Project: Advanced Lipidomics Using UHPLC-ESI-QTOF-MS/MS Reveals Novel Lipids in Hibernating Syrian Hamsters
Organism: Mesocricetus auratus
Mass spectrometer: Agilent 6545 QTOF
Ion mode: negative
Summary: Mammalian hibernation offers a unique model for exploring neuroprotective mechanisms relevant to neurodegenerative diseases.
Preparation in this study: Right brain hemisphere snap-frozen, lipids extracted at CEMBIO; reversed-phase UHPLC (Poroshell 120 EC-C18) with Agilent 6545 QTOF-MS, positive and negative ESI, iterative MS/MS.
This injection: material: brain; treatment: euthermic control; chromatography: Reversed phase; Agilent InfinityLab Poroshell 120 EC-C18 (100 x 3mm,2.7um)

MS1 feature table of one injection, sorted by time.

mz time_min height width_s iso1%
715.973 4.14 1.7e3 163 -
433.292 4.14 7.5e2 3 -
265.253 4.15 2.8e3 4 25
375.268 4.16 1.9e3 4 25
623.562 4.16 8.8e2 4 -
385.292 4.17 8.8e2 4 -
339.290 4.18 8.2e2 5 -
667.588 4.18 1.4e3 3 59
403.303 4.19 3.3e3 3 35
423.309 4.19 2.0e3 5 -
185.945 4.19 1.3e3 49 -
402.308 4.19 9.6e2 3 -
425.305 4.20 1.5e3 4 -
437.274 4.20 1.3e3 3 -
455.278 4.20 1.2e3 5 -
534.356 4.20 8.8e2 4 -
806.986 4.20 8.4e2 154 -
521.274 4.21 1.7e3 14 -
655.421 4.23 1.5e3 3 37
403.264 4.23 1.2e3 39 -
495.368 4.23 7.8e2 6 -
180.975 4.23 1.4e3 193 -
465.356 4.23 8.4e2 5 -
355.321 4.24 1.4e3 8 -
517.297 4.24 7.9e2 3 54
149.978 4.26 2.0e3 43 -
169.983 4.26 9.6e2 17 -
146.966 4.27 3.0e3 18 -
443.337 4.28 4.6e3 3 28
385.310 4.28 1.4e3 3 -
441.032 4.29 8.0e2 58 -
528.963 4.29 7.4e2 45 -
466.309 4.30 3.8e3 117 -
451.301 4.30 3.5e3 6 20
132.923 4.30 1.3e3 8 -
387.025 4.31 4.1e3 185 -
319.231 4.31 3.9e3 3 17
293.177 4.31 3.2e3 7 26
149.009 4.31 3.1e3 3 -
297.047 4.31 2.1e3 3 27
715.608 4.31 1.9e3 3 50
381.337 4.31 1.8e3 7 30
182.970 4.31 1.6e3 28 -
450.305 4.31 1.6e3 6 -
183.004 4.31 1.5e3 84 -
431.337 4.31 1.3e3 4 32
345.014 4.31 1.2e3 16 -
763.607 4.31 1.2e3 4 49
265.007 4.31 9.8e2 76 -
357.300 4.31 7.8e2 5 -
402.307 4.32 3.4e3 4 -
297.152 4.32 3.0e3 4 22
305.022 4.32 2.8e3 181 -
722.598 4.32 2.4e3 3 -
265.147 4.32 2.4e3 4 17
593.019 4.32 2.4e3 188 24
743.601 4.32 1.6e3 3 52
487.266 4.32 1.6e3 6 41
675.021 4.32 1.5e3 18 -
457.226 4.32 1.5e3 3 29
759.560 4.32 1.4e3 3 -
309.172 4.32 1.4e3 4 -
427.017 4.32 1.1e3 76 -
760.564 4.32 1.1e3 2 -
717.010 4.32 1.0e3 8 -
461.271 4.32 8.7e2 4 -
683.584 4.32 7.8e2 3 -
485.270 4.32 7.4e2 6 -
430.984 4.32 7.2e2 5 -
424.310 4.33 3.9e3 4 -
468.281 4.33 3.5e3 22 -
511.016 4.33 3.4e3 119 19
469.305 4.33 3.1e3 8 -
469.026 4.33 3.0e3 180 17
477.288 4.33 3.0e3 5 33
507.354 4.33 2.5e3 11 34
579.393 4.33 2.5e3 7 -
422.313 4.33 1.7e3 4 -
551.011 4.33 1.3e3 37 -
656.975 4.33 9.1e2 4 -
471.001 4.33 9.1e2 10 -
492.970 4.33 8.1e2 22 -
841.000 4.33 7.5e2 7 -
553.005 4.33 7.4e2 5 -
633.012 4.33 8.9e2 10 -
1024.041 4.34 1.9e3 71 34
115.920 4.35 1.7e3 15 -
534.355 4.35 1.0e3 5 -
461.333 4.35 9.8e2 21 -
395.312 4.37 2.1e3 3 35
383.315 4.37 1.7e3 49 -
127.054 4.37 1.5e3 7 -
580.395 4.37 1.1e3 8 -
691.553 4.38 9.0e2 6 -
655.587 4.38 8.8e2 2 -
401.337 4.38 1.6e3 4 27
381.246 4.38 9.2e2 19 -
445.256 4.38 9.1e2 6 -
472.278 4.41 8.7e2 20 -
460.329 4.42 3.9e3 43 -
227.942 4.42 8.6e2 29 -
176.948 4.43 1.3e3 28 -
168.835 4.43 1.1e3 37 -
236.078 4.45 3.8e3 245 -
167.975 4.45 1.6e3 28 -
170.832 4.45 1.4e3 69 -
514.323 4.45 8.2e2 24 -
465.356 4.45 8.0e2 3 -
323.295 4.48 5.3e3 4 31
228.938 4.48 2.4e3 39 -
146.008 4.52 7.4e2 13 -
431.337 4.55 2.9e3 3 25
715.973 4.55 1.9e3 170 -
1062.018 4.55 1.2e3 7 75
361.310 4.56 5.5e3 3 26
369.336 4.56 8.6e2 11 -
174.953 4.56 8.2e2 33 -
102.974 4.57 1.1e3 54 -
469.351 4.58 9.6e2 3 -
429.013 4.58 1.6e3 127 -
169.983 4.58 1.2e3 35 -
170.968 4.58 7.8e2 21 -
397.332 4.59 3.4e3 34 29
543.383 4.59 2.1e3 3 28
517.298 4.59 1.1e3 32 -
200.892 4.59 1.1e3 29 -
1006.009 4.60 1.4e3 166 -
172.830 4.60 1.1e3 36 -
223.020 4.61 2.0e3 23 -
347.010 4.62 3.5e3 190 13
439.320 4.63 9.3e2 32 -
913.582 4.64 9.3e2 3 74
569.399 4.65 1.2e3 4 35
147.004 4.67 2.1e3 191 -
146.966 4.70 2.9e3 38 -
915.598 4.71 3.5e3 3 58
387.326 4.71 1.4e3 3 -
419.302 4.74 7.2e2 23 -
414.358 4.75 1.0e3 4 -
174.827 4.76 7.4e2 29 -
393.298 4.79 1.0e3 3 -
903.462 4.79 8.3e2 3 -
793.167 4.81 1.3e3 3 -
165.040 4.82 2.9e3 4 -
313.078 4.82 2.8e3 3 33
440.375 4.82 1.7e3 4 32
149.009 4.82 1.4e3 3 -
795.166 4.82 1.2e3 3 67
794.168 4.82 1.1e3 3 -
297.046 4.82 9.2e2 4 -
820.186 4.82 8.7e2 3 83
1229.580 4.83 9.1e2 5 101
1208.575 4.85 9.5e2 4 99
551.022 4.85 7.8e2 4 -
113.023 4.85 7.5e2 38 -
427.342 4.86 2.5e3 4 24
419.312 4.87 1.2e3 3 32
916.471 4.92 1.9e3 5 92
551.014 4.92 9.8e2 8 -
383.352 4.93 1.9e3 13 40
421.305 4.93 1.2e3 5 37
143.991 4.94 2.1e3 41 -
519.347 4.94 2.1e3 37 44
865.502 4.94 2.1e3 7 57
282.955 4.94 8.4e2 15 -
396.316 4.95 7.6e2 9 -
841.501 4.96 8.2e2 8 -
336.326 4.97 3.1e3 4 -
411.347 4.97 2.4e3 56 -
1136.024 4.97 1.5e3 4 104
356.333 4.97 7.6e2 3 -
396.347 4.97 7.5e2 4 -
1084.032 4.98 3.8e3 4 106
1095.023 4.98 2.8e3 4 106
471.368 4.98 1.2e3 4 43
564.343 5.00 1.0e3 3 44
410.279 5.01 1.6e3 29 -
1188.510 5.01 7.2e2 7 83
1115.018 5.03 5.4e3 4 103
468.282 5.03 4.5e3 18 -
521.274 5.03 2.7e3 93 -
1156.020 5.03 2.3e3 5 113
1167.010 5.03 1.3e3 5 131
131.034 5.03 1.2e3 10 -
149.978 5.03 2.3e3 168 -
1137.506 5.03 8.2e2 4 96
1197.016 5.03 7.3e2 5 129
1126.010 5.04 1.4e3 5 139
405.285 5.06 8.3e2 33 -
641.572 5.08 1.0e3 4 48
405.338 5.08 3.4e3 4 23
607.421 5.08 2.2e3 5 38
669.603 5.08 1.4e3 3 33
431.336 5.08 7.2e2 4 -
158.974 5.14 1.3e3 134 -
200.892 5.15 9.9e2 19 -
537.378 5.15 8.5e2 3 -
188.967 5.15 7.5e2 5 -
116.972 5.17 1.4e3 24 -
1039.925 5.17 7.4e2 62 -
174.827 5.18 7.4e2 22 -
228.938 5.18 2.0e3 20 -
168.835 5.18 1.0e3 18 -
188.959 5.19 9.5e2 51 -
865.501 5.21 7.3e2 4 67
409.309 5.23 1.1e3 4 -
655.421 5.23 7.4e2 5 -
867.517 5.27 7.5e2 10 -
102.974 5.28 8.6e2 21 -
878.496 5.28 1.2e3 10 60
102.931 5.31 8.8e2 6 -
471.279 5.32 1.7e3 94 -
158.938 5.33 1.0e3 18 -
905.517 5.34 1.6e3 4 48
841.501 5.35 1.3e3 3 48
306.995 5.35 1.0e3 17 -
938.484 5.36 2.2e3 4 105
949.476 5.37 9.8e2 4 101
223.021 5.38 1.6e3 4 -
150.998 5.40 7.5e2 11 -
634.409 5.41 9.4e2 4 -
657.430 5.41 7.6e2 4 -
571.414 5.42 1.4e3 4 41
148.982 5.42 7.3e2 24 -
999.482 5.43 2.9e3 10 -
767.486 5.43 2.1e3 4 41
1542.851 5.43 1.6e3 5 83
1062.466 5.43 1.3e3 6 92
1000.984 5.43 1.1e3 11 -
474.430 5.43 1.1e3 3 -
145.050 5.43 8.8e2 13 -
1040.482 5.43 1.6e3 10 111
867.185 5.43 9.7e2 4 86
241.056 5.43 9.4e2 4 -
239.060 5.44 5.6e3 4 -
313.077 5.44 2.6e3 4 33
165.041 5.44 2.1e3 4 -
894.205 5.44 1.6e3 4 81
240.060 5.45 1.3e3 4 -
869.183 5.45 1.2e3 4 60
297.047 5.45 1.1e3 4 -
800.935 5.45 7.3e2 5 59
425.363 5.46 3.9e3 43 -
597.430 5.46 1.9e3 5 -
660.426 5.46 7.9e2 5 68
683.445 5.48 9.2e2 5 -
881.518 5.48 9.1e2 5 62
470.277 5.49 4.4e3 143 -
127.076 5.49 8.6e2 5 -
401.240 5.49 7.8e2 13 -
969.471 5.50 2.2e3 10 119
1051.474 5.50 1.8e3 9 102
817.501 5.50 1.2e3 5 64
173.081 5.50 8.6e2 4 -
394.317 5.50 7.8e2 12 -
468.282 5.51 4.9e3 12 -
999.984 5.51 3.0e3 9 60
1010.472 5.51 2.5e3 9 103
1021.463 5.51 1.3e3 5 98
426.366 5.51 1.0e3 47 -
981.464 5.51 9.0e2 5 -
1113.466 5.51 8.0e2 6 60
1223.974 5.51 7.2e2 3 -
522.277 5.52 1.1e3 17 -
939.463 5.52 9.8e2 6 80
819.516 5.52 7.6e2 9 -
946.458 5.52 7.4e2 6 85
519.281 5.53 1.3e3 16 -
1042.460 5.53 7.2e2 6 80
376.285 5.54 1.2e3 6 -
194.081 5.54 7.3e2 24 -
820.523 5.55 3.0e3 5 58
213.058 5.55 1.0e3 15 -
459.367 5.57 1.3e3 5 31
117.019 5.58 9.8e2 19 -
185.081 5.59 7.9e2 33 -
717.008 5.59 7.5e2 37 -
106.989 5.59 7.3e2 27 -
485.383 5.60 9.7e2 5 -
167.975 5.62 1.4e3 27 -
794.504 5.62 9.4e2 5 -
188.963 5.63 8.6e2 14 -
793.501 5.65 1.9e3 4 -
775.915 5.67 8.4e2 5 89
734.913 5.67 1.8e3 5 85
551.012 5.69 1.2e3 29 -
168.835 5.69 1.0e3 13 -
282.953 5.69 7.9e2 32 -
955.970 5.69 7.3e2 53 -
439.320 5.71 9.8e2 35 -
407.187 5.71 8.3e2 24 -
468.407 5.72 8.0e2 8 -
228.938 5.73 2.0e3 25 -
1098.048 5.74 2.2e3 5 87
200.892 5.74 9.2e2 6 -
1109.038 5.75 1.3e3 6 100
1150.039 5.76 8.0e2 5 113
445.368 5.77 1.1e3 5 42
439.378 5.79 2.6e3 50 -
180.015 5.79 7.5e2 6 -
223.020 5.80 1.9e3 40 -
1045.524 5.82 8.7e2 5 87
1171.037 5.82 7.4e2 6 -
963.520 5.83 1.5e3 5 59
411.383 5.83 8.5e2 24 -
1077.042 5.84 4.8e3 5 99
1088.033 5.84 3.4e3 5 102
1129.034 5.84 1.6e3 5 126
1170.034 5.85 8.9e2 6 96
1130.539 5.85 7.2e2 6 -
188.959 5.87 9.0e2 18 -
733.549 5.89 1.2e3 4 38
780.529 5.89 1.1e3 5 54
473.386 5.90 1.6e3 4 38
102.974 5.91 1.1e3 94 -
942.005 5.91 9.9e2 170 -
799.011 5.92 9.4e2 115 -
185.945 5.93 1.2e3 7 -
907.533 5.95 1.2e3 7 70
941.003 5.97 5.0e3 170 -
633.013 5.97 8.3e2 38 -
170.832 5.99 1.6e3 20 -
1043.504 6.00 1.3e3 5 45
440.382 6.00 1.0e3 9 -
1047.517 6.00 8.4e2 4 -
417.334 6.01 3.8e3 5 30
1103.525 6.01 3.1e3 5 54
1185.528 6.01 1.3e3 5 72
509.002 6.01 8.5e2 7 -
915.476 6.01 7.2e2 4 37
793.502 6.02 4.3e3 5 47
965.516 6.02 1.5e3 5 53
566.478 6.04 1.2e3 6 49
719.485 6.04 1.0e3 6 46
792.528 6.05 7.8e2 6 -
157.086 6.06 7.4e2 39 -
551.015 6.07 9.8e2 8 -
915.598 6.10 2.0e3 5 51
804.517 6.11 8.2e2 5 65
188.962 6.11 7.4e2 6 -
1047.539 6.12 3.1e3 6 55
421.298 6.12 7.9e2 24 -
393.317 6.12 7.9e2 13 -
936.574 6.12 1.4e3 5 63
449.339 6.12 1.2e3 5 -
965.536 6.13 4.9e3 6 56
1129.541 6.13 1.3e3 6 79
451.329 6.13 1.1e3 34 -
395.313 6.14 2.5e3 22 40
1211.544 6.14 8.9e2 5 64
819.517 6.15 4.7e3 6 46
127.054 6.15 2.8e3 8 -
101.933 6.15 2.5e3 44 -
171.065 6.15 1.4e3 45 -
904.509 6.15 9.6e2 10 -
126.057 6.15 7.8e2 22 -
882.528 6.16 2.9e3 11 -
482.298 6.16 9.9e2 54 -
1648.850 6.16 9.5e2 6 82
806.541 6.16 9.0e2 9 -
582.368 6.16 8.0e2 60 52
801.942 6.17 5.5e3 5 77
771.931 6.17 3.0e3 5 81
499.399 6.17 1.1e3 4 -
935.935 6.17 8.1e2 6 90
946.928 6.17 7.8e2 7 72
1626.869 6.17 2.1e3 5 90
1566.849 6.17 1.9e3 5 98
828.479 6.17 1.3e3 11 -
745.501 6.19 2.9e3 6 44
806.497 6.20 3.3e3 11 53
394.317 6.20 8.7e2 18 -
851.504 6.21 1.5e3 5 -
188.964 6.22 7.2e2 6 -
933.508 6.22 8.1e2 5 -
282.953 6.22 8.0e2 24 -
852.508 6.23 1.0e3 5 -
862.559 6.25 8.0e2 6 66
943.203 6.27 1.2e3 4 54
240.060 6.27 9.3e2 6 -
149.010 6.27 9.3e2 4 -
313.077 6.27 3.3e3 5 -
968.223 6.27 1.8e3 5 94
916.510 6.27 1.4e3 6 64
314.079 6.27 1.2e3 4 -
297.046 6.27 1.0e3 4 -
241.056 6.27 8.4e2 5 -
239.060 6.28 4.6e3 5 -
833.515 6.28 2.4e3 13 -
952.499 6.28 1.3e3 7 97
941.204 6.28 1.1e3 5 84
936.495 6.28 7.5e2 12 -
165.040 6.29 1.7e3 5 19
854.494 6.29 1.4e3 9 59
699.477 6.29 9.7e2 42 -
963.491 6.29 7.3e2 6 96
832.512 6.31 4.5e3 13 -
101.002 6.32 8.5e2 15 -
481.425 6.32 1.1e3 39 34
912.575 6.34 2.0e3 6 -
